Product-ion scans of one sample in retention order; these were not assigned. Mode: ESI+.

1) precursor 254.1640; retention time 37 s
ms2 = [(70.0679, 6), (98.0591, 18), (125.0688, 9), (167.1186, 33), (194.1324, 11), (195.1136, 100), (196.1168, 28), (230.1649, 4), (234.9522, 10), (254.1629, 9)]

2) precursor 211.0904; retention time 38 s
ms2 = [(128.0493, 9), (137.1044, 8), (140.0381, 9), (154.0707, 9), (167.0582, 9), (168.0694, 100), (180.0517, 9), (183.0879, 14), (192.0657, 8), (196.0667, 32)]

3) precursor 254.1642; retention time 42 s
ms2 = [(70.0652, 5), (98.0590, 9), (125.0708, 8), (154.0704, 2), (167.1174, 18), (194.1307, 8), (195.1129, 100), (196.1147, 19), (234.9466, 4), (254.1659, 9)]

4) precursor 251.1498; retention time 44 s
ms2 = [(86.1022, 6), (98.0592, 9), (101.0161, 10), (110.0700, 9), (167.1182, 10), (178.1324, 12), (194.1354, 11), (195.1114, 100), (216.9300, 10), (234.9445, 11)]

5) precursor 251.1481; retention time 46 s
ms2 = [(86.0963, 7), (94.0490, 8), (95.0655, 6), (98.0592, 16), (110.0767, 7), (122.0976, 7), (137.0447, 13), (167.1152, 16), (194.1253, 8), (195.1133, 100)]

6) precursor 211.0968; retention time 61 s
ms2 = [(84.9587, 17), (154.0696, 30), (158.0118, 15), (168.0660, 100), (169.0669, 15), (183.0970, 32), (184.0853, 17), (192.0745, 17), (196.0668, 17), (197.0704, 50)]

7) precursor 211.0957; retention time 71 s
ms2 = [(113.0319, 8), (154.0784, 8), (168.0684, 100), (169.0750, 8), (171.1079, 8), (183.0901, 34), (187.9623, 7), (196.0659, 23), (197.0719, 17), (198.0654, 9)]

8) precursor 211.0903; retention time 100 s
ms2 = [(88.9584, 7), (125.0734, 7), (129.0807, 9), (153.0673, 7), (155.0610, 7), (168.0687, 70), (183.0949, 55), (196.0625, 49), (197.0646, 13), (211.0870, 100)]

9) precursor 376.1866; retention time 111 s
ms2 = [(125.0695, 14), (153.1014, 43), (181.0920, 38), (183.1526, 12), (199.0793, 14), (201.1221, 13), (220.1422, 20), (229.1541, 58), (239.1398, 52), (312.1908, 100)]

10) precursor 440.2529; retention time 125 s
ms2 = [(183.1458, 34), (184.1087, 30), (196.0611, 28), (211.1426, 16), (212.1048, 100), (213.0964, 32), (229.1538, 31), (230.1155, 31), (310.1429, 25), (327.1645, 35)]

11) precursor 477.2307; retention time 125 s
ms2 = [(150.0541, 29), (151.0627, 47), (157.0978, 19), (214.0553, 28), (229.1528, 100), (230.1600, 22), (237.1153, 16), (249.0890, 23), (263.0682, 15), (281.0633, 16)]

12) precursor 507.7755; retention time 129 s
ms2 = [(70.0643, 18), (155.0904, 25), (208.1058, 24), (217.1173, 100), (249.0993, 28), (266.1235, 47), (267.1259, 18), (314.1739, 54), (363.1775, 23), (474.2094, 23)]

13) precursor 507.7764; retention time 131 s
ms2 = [(217.1190, 100), (235.1202, 23), (266.1216, 29), (314.1685, 59), (328.1793, 25), (345.1667, 43), (346.1522, 21), (363.1767, 32), (474.2101, 39), (491.2371, 21)]

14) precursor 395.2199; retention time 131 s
ms2 = [(70.0650, 69), (110.0731, 76), (120.0813, 21), (155.0938, 88), (168.0947, 22), (217.1166, 54), (249.0998, 49), (266.1258, 100), (322.1785, 39), (345.1619, 19)]

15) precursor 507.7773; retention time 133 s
ms2 = [(110.0721, 31), (217.1199, 100), (237.1181, 21), (266.1264, 46), (314.1718, 48), (346.1569, 29), (363.1815, 41), (473.2260, 23), (474.2157, 33), (491.2363, 21)]

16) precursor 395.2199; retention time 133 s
ms2 = [(110.0719, 100), (155.0903, 41), (168.0962, 35), (211.1451, 20), (217.1191, 28), (248.1109, 19), (249.1030, 38), (266.1291, 88), (267.1294, 21), (328.1475, 20)]

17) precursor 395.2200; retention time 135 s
ms2 = [(110.0715, 56), (155.0954, 46), (183.1460, 25), (217.1207, 29), (218.1197, 18), (229.1577, 37), (238.1328, 13), (244.1295, 18), (249.0959, 38), (266.1197, 100)]

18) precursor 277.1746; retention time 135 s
ms2 = [(70.0635, 70), (84.0448, 25), (86.0945, 28), (98.0591, 24), (147.0734, 27), (169.1308, 100), (183.1501, 82), (211.1404, 59), (227.1020, 24), (244.1260, 23)]

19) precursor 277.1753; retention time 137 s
ms2 = [(70.0648, 61), (86.0948, 40), (130.0508, 24), (147.0761, 27), (169.1336, 45), (183.1474, 100), (197.1322, 27), (211.1448, 100), (227.0984, 45), (244.1297, 45)]

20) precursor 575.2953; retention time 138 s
ms2 = [(120.0812, 34), (216.0973, 24), (217.1302, 54), (226.1190, 36), (244.1286, 22), (245.1270, 69), (314.1404, 17), (331.1618, 82), (428.2120, 100), (429.2234, 29)]

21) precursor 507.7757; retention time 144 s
ms2 = [(70.0635, 19), (181.0977, 42), (195.1086, 19), (209.0872, 19), (217.1194, 100), (245.1072, 25), (266.1210, 34), (314.1775, 44), (328.1606, 32), (446.2129, 19)]

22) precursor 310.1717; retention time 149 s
ms2 = [(70.0659, 50), (84.0797, 28), (104.0556, 17), (120.0796, 43), (129.1026, 16), (147.1113, 68), (217.1316, 54), (226.1555, 18), (244.1664, 100), (300.1696, 28)]

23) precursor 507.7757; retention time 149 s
ms2 = [(110.0707, 36), (217.1177, 100), (237.1208, 41), (266.1245, 45), (314.1688, 69), (315.1741, 19), (328.1833, 29), (345.1677, 23), (346.1533, 25), (474.2003, 39)]

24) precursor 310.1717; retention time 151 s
ms2 = [(70.0636, 34), (120.0824, 31), (129.1018, 15), (130.0892, 15), (147.1126, 93), (217.1324, 36), (226.1546, 31), (244.1676, 100), (245.1590, 15), (300.1688, 21)]

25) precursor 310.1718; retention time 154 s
ms2 = [(70.0641, 32), (84.0787, 31), (120.0826, 42), (129.1057, 21), (130.0868, 20), (147.1135, 41), (217.1339, 49), (226.1534, 18), (244.1658, 100), (245.1611, 20)]

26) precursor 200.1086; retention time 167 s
ms2 = [(154.0625, 5), (159.0673, 34), (160.0694, 5), (168.0823, 7), (172.0792, 7), (174.9697, 5), (183.0641, 8), (184.0747, 100), (185.0807, 28), (200.1072, 93)]

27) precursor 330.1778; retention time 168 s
ms2 = [(120.0795, 26), (141.1042, 66), (152.0930, 19), (169.0948, 100), (199.1131, 29), (217.1367, 51), (229.1236, 22), (245.1256, 29), (270.1613, 40), (298.1548, 40)]

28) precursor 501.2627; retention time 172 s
ms2 = [(155.0808, 45), (183.1510, 54), (213.0882, 26), (230.1126, 100), (231.1183, 28), (233.1290, 32), (245.1294, 36), (252.1334, 37), (261.1299, 32), (337.2264, 41)]

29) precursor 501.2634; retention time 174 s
ms2 = [(70.0652, 21), (136.0747, 18), (155.0810, 29), (183.1502, 20), (204.1407, 17), (213.0869, 42), (230.1138, 100), (233.1303, 16), (245.1287, 17), (337.2213, 31)]

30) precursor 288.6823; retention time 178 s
ms2 = [(70.0654, 38), (95.0623, 10), (110.0726, 100), (116.0719, 23), (178.1334, 64), (179.1387, 21), (223.1570, 86), (224.1598, 18), (229.1690, 19), (251.1478, 17)]

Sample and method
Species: Pseudomonas aeruginosa
Instrument: microTOF LC
Study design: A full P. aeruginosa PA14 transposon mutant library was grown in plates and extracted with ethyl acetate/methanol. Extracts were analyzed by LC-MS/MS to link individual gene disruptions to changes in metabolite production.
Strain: PA14
Genotype: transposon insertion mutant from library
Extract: ethyl acetate/methanol
Project: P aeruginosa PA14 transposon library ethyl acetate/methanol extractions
